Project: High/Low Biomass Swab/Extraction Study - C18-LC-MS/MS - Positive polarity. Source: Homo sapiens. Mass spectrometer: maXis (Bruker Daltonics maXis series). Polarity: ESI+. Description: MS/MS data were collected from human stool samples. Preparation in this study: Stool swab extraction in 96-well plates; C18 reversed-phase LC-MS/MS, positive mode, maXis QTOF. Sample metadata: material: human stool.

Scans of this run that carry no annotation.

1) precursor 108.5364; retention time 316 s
strong (>30%): 79.0197 87.0032 97.0265 106.0333

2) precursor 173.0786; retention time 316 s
strong (>30%): 114.0919 173.0781
medium (5-30%): 110.9744 111.0037 115.0919 115.8375 125.9881 127.0369 131.9256 134.9919 146.9985 147.0405 149.9468 150.0186 155.0609 158.0735 161.0067 163.0642 170.0508

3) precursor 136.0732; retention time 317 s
strong (>30%): 136.0737
medium (5-30%): 117.0497 117.9895 118.0067 123.0331 124.0541 130.9934

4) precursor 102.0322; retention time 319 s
strong (>30%): 79.0180 88.0222 97.0273
medium (5-30%): 84.9599 88.0831 91.0226

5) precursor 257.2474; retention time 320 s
strong (>30%): 101.9501 102.9744 103.0721 104.1054 109.0974 121.0956 129.0910 141.0906 169.0229 170.0533 180.1095 197.0017 197.1189 201.1844 203.1888 216.0514 218.0139 219.8967 221.0155 223.9335 234.0691 239.1514

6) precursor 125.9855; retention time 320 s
strong (>30%): 84.0841 84.9594 93.0033 94.0590 98.0671 104.0222
medium (5-30%): 85.0146 108.0429 120.9797

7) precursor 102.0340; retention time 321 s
strong (>30%): 79.0176 88.0229 97.0299
medium (5-30%): 80.0196 87.9973 88.0551 91.0265 94.0166 100.0340

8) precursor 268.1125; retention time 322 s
strong (>30%): 80.9436 83.0807 98.9877 139.0740 154.0525 155.0634 159.0775 164.0177 172.0973 176.9061 181.9822 186.1130 187.1165 188.1214 193.0343 203.1407 208.0554 221.9743 226.2573 229.2187 237.0260 268.1141

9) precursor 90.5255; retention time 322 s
strong (>30%): 79.0172 88.0235
medium (5-30%): 78.9402 81.0151 86.9986 87.9899 89.0205

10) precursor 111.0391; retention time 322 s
strong (>30%): 79.0176 87.0036 88.0237 88.9998 90.0076 97.0288 99.0123
medium (5-30%): 88.1037 91.9118 99.0858 100.8790 105.9228

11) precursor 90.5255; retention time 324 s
strong (>30%): 79.0166 88.0236
medium (5-30%): 74.9843 77.9751 77.9979

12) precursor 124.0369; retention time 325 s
strong (>30%): 88.0495 100.0321 110.0318 113.0449 124.0366

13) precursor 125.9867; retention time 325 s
strong (>30%): 84.9594 102.9699 115.0471 120.9820
medium (5-30%): 84.0641 97.9885 103.1198 123.8703 125.9859

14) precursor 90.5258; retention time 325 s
strong (>30%): 79.0173 88.0233
medium (5-30%): 79.9858 89.0204
weak (<5%): 88.0439

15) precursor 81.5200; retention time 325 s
strong (>30%): 79.0176
medium (5-30%): 79.1647 79.3505

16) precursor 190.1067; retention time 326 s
strong (>30%): 87.0412 148.0925 157.0329 159.0800 161.0596 167.9597 188.0014 190.1100
medium (5-30%): 130.0851 167.9769 172.0894

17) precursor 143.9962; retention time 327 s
strong (>30%): 84.9596 116.0065 121.9614 122.0163 131.9615 143.9975
medium (5-30%): 83.9255

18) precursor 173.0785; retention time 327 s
strong (>30%): 80.9936 105.0324 114.0902 119.9562 120.0216 131.9355 147.0370 149.9394 150.0343 162.0628 173.0775
medium (5-30%): 118.9978 135.9637 146.0983

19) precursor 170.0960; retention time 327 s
strong (>30%): 129.0277 170.0952
medium (5-30%): 87.0430 93.0570 96.9618 110.0067 111.0938 125.9947 128.0202 130.0075 146.0348 147.1118 148.9211 152.0649 153.9487

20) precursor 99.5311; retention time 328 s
strong (>30%): 88.0229
medium (5-30%): 79.0179 87.0041 87.9357 88.0010 96.0107 97.0294 98.0140
weak (<5%): 88.0570

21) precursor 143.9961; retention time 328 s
strong (>30%): 88.0775 101.9682 102.9704 104.0060 121.9658 122.0207 124.0208 125.9871 126.0193 141.9563

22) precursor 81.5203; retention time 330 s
strong (>30%): 79.0180

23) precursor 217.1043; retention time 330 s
strong (>30%): 217.1059
medium (5-30%): 75.1086 97.9904 105.0325 106.0337 134.0741 135.9615 136.9300 145.1244 158.0798 162.0604 163.1353 173.0114 174.9967 176.1058 188.0533 190.1201 194.0218 194.1021 195.0516 195.9596 199.1340

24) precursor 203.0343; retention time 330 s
strong (>30%): 101.0608 130.0620 130.0894 135.0081 142.9744 143.9952 144.9879 159.9715 160.9886 162.0083 168.1067 175.1362 176.0213 190.9984
medium (5-30%): 97.9904 139.9265 161.9820 178.9934 181.0260 183.8322 198.2176 198.9377

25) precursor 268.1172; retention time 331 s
strong (>30%): 85.0642 100.0401 105.0326 172.0994 186.1136 194.0606 199.1201 226.0571 230.0865 237.1547 242.9984
medium (5-30%): 172.1209 175.0731 182.0091 197.0159 210.1802 212.1390 218.9192 229.0803 229.2278 248.0389 268.1169

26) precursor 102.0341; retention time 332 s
strong (>30%): 79.0173 88.0224 97.0286
medium (5-30%): 79.1063 84.9597 90.9992 91.0219 92.0434 95.0334 100.0345 102.0305

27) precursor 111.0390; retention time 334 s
strong (>30%): 79.0197 87.0153 88.0253 108.0161
medium (5-30%): 75.9484 84.8791 100.0500

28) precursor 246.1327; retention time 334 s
strong (>30%): 95.0876 101.0593 114.1065 139.0904 142.0156 162.0250 172.0947 173.0899 175.0941 186.0167 186.1108 202.1247 206.0557 206.9356 228.0012 228.1544
medium (5-30%): 145.0645 161.1076

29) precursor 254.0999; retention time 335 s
strong (>30%): 172.0972 254.0970
medium (5-30%): 116.0730 133.0860 143.9984 156.9980 157.0229 160.0117 171.8965 186.1089 194.0855 194.9533 201.0999 210.1368 213.0288 214.1416 233.0428 235.0680 239.1523

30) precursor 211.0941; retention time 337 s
strong (>30%): 105.0345 130.0871 142.9957 143.0504 149.0614 154.0475 161.9921 162.0629 162.0983 168.0706 169.0153 175.0999 179.0545 180.1309 181.0367 184.9606 188.0217 192.0329 193.9968 196.0152 199.0722 201.1507

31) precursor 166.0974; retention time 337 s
strong (>30%): 84.9592 124.0889 125.9846 143.9936 155.1401 166.0980
medium (5-30%): 97.9884 115.0471 129.9328 134.9895 149.0231 150.9857 162.0047
weak (<5%): 114.1150

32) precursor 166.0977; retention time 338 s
strong (>30%): 84.9586 123.0706 124.0855 125.0759 125.9856 126.0127 141.0930 143.9963 145.0166 150.0418 155.0065 161.0168 162.0073 166.0976
medium (5-30%): 124.9570 127.9776

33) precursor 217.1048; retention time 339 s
strong (>30%): 217.1059
medium (5-30%): 86.9559 89.0580 101.0927 104.0182 105.0284 133.9648 133.9832 139.1467 144.0986 158.0685 159.0875 160.9966 170.9854 171.0062 176.9705 192.1183 194.1020 194.9977 195.9679 198.0189 205.9928

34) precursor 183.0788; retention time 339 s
strong (>30%): 97.9688 98.9690 101.9481 105.0302 113.9642 115.9445 124.0341 125.9881 131.9781 141.9569 142.9767 143.9923 153.9587 158.9747 159.9699 160.9890 162.0047 176.1136 183.0820
medium (5-30%): 84.9578 144.0986

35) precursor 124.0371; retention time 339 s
strong (>30%): 79.9769 83.0554 100.0340 106.0046 124.0377

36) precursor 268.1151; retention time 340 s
strong (>30%): 84.9596 101.0588 130.0869 133.0837 149.9955 156.1497 172.1015 177.0039 186.1104 194.0882 201.0379 209.1120 209.9178 218.9308 224.0943 229.2066 233.9810 247.0190 251.0853 268.1117
medium (5-30%): 96.0439 238.9706

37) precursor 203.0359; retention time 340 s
strong (>30%): 84.9670 105.0345 117.9915 130.0862 143.9970 158.0110 160.9865 162.0047 163.0084 180.0189 182.0171 186.9534 188.8502 195.9679
medium (5-30%): 97.9944 145.9638 190.0488

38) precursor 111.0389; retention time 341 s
strong (>30%): 79.0174 82.9938 87.0036 88.0234 97.0290
medium (5-30%): 90.0042 94.0147 97.0970 97.1322 98.0239 98.0475 98.9433 99.0051 100.0102 100.0281 109.0164

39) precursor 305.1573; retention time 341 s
strong (>30%): 97.0989 110.0631 139.1678 159.9815 180.0776 260.1474 263.9032 271.2301 275.1241 282.0395 286.0874 288.1424 305.1532
medium (5-30%): 160.0067 178.9348 186.0059 203.1180 206.0185 242.0415 248.8347 281.9160 303.1416

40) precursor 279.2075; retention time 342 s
strong (>30%): 177.0913 184.9877 219.1719 220.1721 238.1078 258.0865
medium (5-30%): 107.9686 159.0374 160.8806 162.0085 178.0928 180.9190 201.0436 216.0487 219.0515 219.2016 220.9359 230.8289 237.0138 238.1446 247.1534

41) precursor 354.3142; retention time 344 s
strong (>30%): 91.0560 103.0573 149.0158 182.0090 190.1146 235.0253 240.0893 268.2912 275.9161 276.0812 288.9157 294.0548 303.1762 322.7329 325.3133 330.9314 331.0422 331.1484 331.3049 332.9454 336.1200 350.9290

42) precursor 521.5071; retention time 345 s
strong (>30%): 198.9012 211.0948 214.9134 247.9324 298.8061 324.9298 337.1196 372.9594 444.1293 448.1776 498.4921 498.5627 507.4990
medium (5-30%): 95.0314 172.0921 212.0868 251.0791 373.3320 379.2055 476.8650 501.1408 519.4191

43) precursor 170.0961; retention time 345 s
strong (>30%): 170.0962
medium (5-30%): 92.0644 93.0590 101.9542 127.0863 128.1419 130.0598 139.0178 139.0365 146.9793 151.9499 156.0504 167.0618

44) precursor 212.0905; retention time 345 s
strong (>30%): 75.9917 87.0469 88.9511 97.1029 99.9864 105.0316 123.0486 125.9859 130.0870 133.0814 143.9961 149.0601 149.1615 150.0710 155.1402 157.0305 172.9565 176.9881 177.0199 188.0233 195.1255

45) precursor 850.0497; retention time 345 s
strong (>30%): 237.1516 278.1665 319.9282 344.9731 397.2716 416.4070 425.1671 435.9633 438.9198 481.0116 527.1553 531.0516 582.0604 637.9311 641.9900 675.4047 739.5018 808.0013 812.9310 815.4157 837.8976 850.0479

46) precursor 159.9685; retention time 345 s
strong (>30%): 84.9597 91.0561 97.9688 100.9909 101.9510 113.9685 126.0417 127.9146 128.9502 135.9639 140.0911 141.0907 141.9603 142.9720

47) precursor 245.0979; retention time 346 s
strong (>30%): 124.0873 142.0914 144.0796 162.0085 162.1035 162.9196 172.1015 204.0230 204.9982 207.2046 212.1563 228.8546 245.0985
medium (5-30%): 218.0874

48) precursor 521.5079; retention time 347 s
strong (>30%): 160.1174 223.1044 225.9166 269.0180 279.1954 337.0985 356.8948 365.9699 367.1880 377.8827 386.4761 425.3476 426.9113 442.4861 445.0349 484.2054 487.9171 494.6904 498.4985 499.4998 507.4895 510.4906

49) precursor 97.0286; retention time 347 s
strong (>30%): 95.0334 97.0299

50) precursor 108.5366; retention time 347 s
strong (>30%): 93.0552 97.0273 98.0121 98.9839 106.0334 107.0225

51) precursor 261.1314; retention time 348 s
strong (>30%): 248.7439 261.1307
medium (5-30%): 127.0145 156.9831 157.9886 160.9865 174.1037 183.0875 196.9070 203.0388 209.0546 213.0057 219.9647 221.0393 241.2782 259.1192

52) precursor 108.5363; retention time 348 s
strong (>30%): 79.0232 90.9043 98.0101 105.0224

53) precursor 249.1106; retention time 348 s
strong (>30%): 136.0705 157.0828 163.1024 182.0842 190.0818 191.0891 195.1283 203.0359 219.0163 229.0803 233.1516 249.1100
medium (5-30%): 81.0688

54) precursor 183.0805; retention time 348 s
strong (>30%): 105.0330 106.0395 125.9872 137.9696 141.9580 143.9555 144.0024 159.9631 169.0929 183.0826
medium (5-30%): 74.9089 84.9615 97.9701 98.9691 113.9620 134.0096 163.0008

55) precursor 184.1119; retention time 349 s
strong (>30%): 97.9675 97.9865 98.9738 143.9952 159.9741 162.0048 168.0835 174.0591 178.9961 184.1109
medium (5-30%): 95.0818 101.9462 105.0341 124.0452 125.0304 142.9778 143.0600 143.9579 144.9975 164.9561 169.0851 180.0163

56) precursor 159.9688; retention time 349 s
strong (>30%): 97.0657 97.9728 101.9490 115.9853 132.9828 141.1001 142.9816 143.0695 153.0228 158.0511

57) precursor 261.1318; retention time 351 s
strong (>30%): 241.0653 261.1310
medium (5-30%): 114.0896 131.9737 139.0976 144.0021 160.9917 184.0970 189.0827 218.1022 219.0025 220.0326 259.1114

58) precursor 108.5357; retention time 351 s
strong (>30%): 98.5138
medium (5-30%): 87.0005 89.5070 98.5917 99.5297 106.0354 106.7512

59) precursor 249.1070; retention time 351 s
strong (>30%): 136.0753 154.0896 171.1104 186.0277 188.9214 191.1029 197.0076 204.0828 208.0039 216.0722 221.1134 233.9447 249.1086
medium (5-30%): 190.8392

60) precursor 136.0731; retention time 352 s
strong (>30%): 136.0728
medium (5-30%): 135.0798 136.0173 136.1031

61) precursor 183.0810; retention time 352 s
strong (>30%): 93.0591 97.9676 101.9462 105.0336 139.0929 143.9962 159.9703 159.9748 159.9849 160.9866 165.0073 166.0688 169.0831 179.9924 183.0794
medium (5-30%): 85.0991 107.0719 113.9643 137.0930 141.9569 164.9792 167.0828

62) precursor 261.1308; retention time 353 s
strong (>30%): 261.1315
medium (5-30%): 84.9560 107.0471 118.0672 127.0370 143.9890 152.9465 154.9372 165.0762 173.0742 175.1152 184.0965 202.0343 202.9680 203.9577 204.0202 222.0633 224.9315 232.0206 242.1345 249.0732 250.9342

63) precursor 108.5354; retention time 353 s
strong (>30%): 87.0042 89.5089 93.0456 98.5099 100.0261
medium (5-30%): 104.3511
